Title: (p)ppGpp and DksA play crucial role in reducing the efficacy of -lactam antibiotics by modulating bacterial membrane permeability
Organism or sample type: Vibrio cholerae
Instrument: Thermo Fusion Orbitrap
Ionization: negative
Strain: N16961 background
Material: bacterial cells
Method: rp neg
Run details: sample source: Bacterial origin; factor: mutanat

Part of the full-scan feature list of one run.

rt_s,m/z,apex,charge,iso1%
552,91.014,1.6e4,-,-
552,313.008,1.5e4,-,-
552,427.021,1.4e4,-,-
552,170.944,1.4e4,-,-
552,352.912,1.2e4,-,-
552,474.008,1.2e4,-,-
552,601.014,1.2e4,-,-
554,240.991,3.9e4,-,-
554,296.978,2.6e4,-,-
554,339.005,2.3e4,-,-
554,326.904,2.2e4,-,-
554,366.984,1.9e4,-,-
554,403.021,1.8e4,-,-
554,379.020,1.8e4,-,-
554,178.994,1.8e4,-,-
554,359.013,1.7e4,-,-
554,339.025,1.4e4,-,-
554,391.020,1.3e4,-,-
556,431.032,2.3e4,-,-
556,398.989,2.0e4,-,-
556,330.982,1.5e4,-,-
556,481.257,1.5e4,-,-
556,413.042,1.1e4,-,-
558,436.987,3.3e4,-,-
558,439.001,2.7e4,-,-
558,483.045,2.6e4,-,-
558,463.002,2.5e4,-,-
558,312.992,2.3e4,-,-
558,453.018,2.2e4,-,-
558,399.026,2.2e4,-,-
558,578.869,1.4e4,-,-
558,381.035,1.2e4,-,-
559,417.017,3.5e4,-,-
559,468.993,3.3e4,-,-
559,317.003,3.0e4,-,-
559,393.016,2.8e4,-,-
559,529.030,2.5e4,-,-
559,442.894,2.5e4,-,-
559,368.999,2.1e4,-,-
559,329.233,1.8e4,-,-
559,349.009,1.8e4,-,-
559,609.038,1.3e4,-,-
561,426.982,3.9e4,-,-
561,533.005,3.6e4,-,-
561,382.995,3.5e4,-,-
561,499.020,3.5e4,-,-
561,515.014,3.4e4,-,-
561,449.023,3.4e4,-,-
561,411.007,3.4e4,-,-
561,394.995,3.2e4,-,-
561,397.010,3.2e4,-,-
561,471.008,3.1e4,-,-
561,481.029,2.7e4,-,-
561,443.013,2.6e4,-,-
561,429.017,2.6e4,-,-
561,421.011,2.5e4,-,-
561,366.999,2.4e4,-,-
561,401.005,2.3e4,-,-
561,561.036,2.2e4,-,-
561,486.983,2.2e4,-,-
561,310.993,2.1e4,-,-
561,424.986,2.1e4,-,-
561,448.986,2.0e4,-,-
561,515.051,2.0e4,-,-
561,409.011,1.9e4,-,-
561,383.015,1.8e4,-,-
561,425.023,1.8e4,-,-
561,345.015,1.8e4,-,-
561,479.034,1.8e4,-,-
561,467.033,1.7e4,-,-
561,454.978,1.6e4,-,-
561,511.040,1.6e4,-,-
561,465.054,1.5e4,-,-
561,336.989,1.3e4,-,-
561,491.034,1.2e4,-,-
563,447.007,3.7e4,-,-
563,533.042,3.2e4,-,-
563,547.021,3.1e4,-,-
563,356.996,3.1e4,-,-
563,357.015,2.7e4,-,-
563,392.981,2.7e4,-,-
563,377.004,2.4e4,-,-
563,480.993,2.2e4,-,-
563,595.022,2.1e4,-,-
563,509.024,2.0e4,-,-
563,369.015,1.9e4,-,-
563,461.023,1.9e4,-,-
563,435.027,1.7e4,-,-
563,286.976,1.5e4,-,-
563,411.026,1.5e4,-,-
563,460.987,1.4e4,-,-
565,420.992,3.5e4,-,-
565,332.979,2.7e4,-,-
565,362.988,2.4e4,-,-
565,406.976,1.9e4,-,-
565,378.983,1.9e4,-,-
567,344.979,2.3e4,-,-
568,330.999,2.7e4,-,-
568,381.015,2.1e4,-,-
570,375.006,3.5e4,-,-
